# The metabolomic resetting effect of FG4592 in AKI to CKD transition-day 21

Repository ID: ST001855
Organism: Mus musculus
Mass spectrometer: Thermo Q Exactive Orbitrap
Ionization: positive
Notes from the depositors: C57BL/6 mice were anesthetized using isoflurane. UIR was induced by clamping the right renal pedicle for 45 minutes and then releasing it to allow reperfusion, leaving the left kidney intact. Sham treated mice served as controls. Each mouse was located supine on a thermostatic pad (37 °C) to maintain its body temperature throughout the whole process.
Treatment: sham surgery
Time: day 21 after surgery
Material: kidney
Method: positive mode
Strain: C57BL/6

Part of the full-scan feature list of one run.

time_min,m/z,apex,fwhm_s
7.31,151.1,4.7e5,18
7.31,243.1,3.7e5,6
7.31,171.1,3.6e5,43
7.31,184.1,2.9e5,9
7.31,237.2,2.8e5,23
7.31,99.1,2.6e5,26
7.31,141.1,2.3e5,8
7.34,130.2,3.4e6,5
7.34,102.1,1.7e6,6
7.34,117.1,1.0e6,6
7.34,150.1,3.3e5,41
7.34,174.1,3.2e5,8
7.34,110.5,2.5e5,17
7.34,256.2,1.9e5,11
7.36,234.1,1.2e6,6
7.36,294.9,1.0e6,6
7.36,156.0,6.1e5,6
7.36,136.1,2.6e5,18
7.36,84.1,2.5e5,11
7.36,221.2,2.0e5,19
7.36,360.2,2.0e5,5
7.36,200.2,1.8e5,40
7.39,172.1,6.2e5,6
7.39,204.1,3.2e5,8
7.39,112.0,2.8e5,34
7.41,234.1,1.1e6,5
7.41,194.1,8.9e5,9
7.41,223.2,8.2e5,9
7.41,268.2,6.9e5,9
7.41,245.1,6.9e5,9
7.41,217.2,5.3e5,24
7.41,114.1,5.2e5,20
7.41,151.1,4.2e5,12
7.41,128.1,3.6e5,11
7.41,129.1,3.5e5,35
7.41,125.1,2.5e5,93
7.41,137.1,2.1e5,14
7.41,179.1,1.9e5,20
7.44,123.1,1.2e6,20
7.44,172.2,2.4e5,41
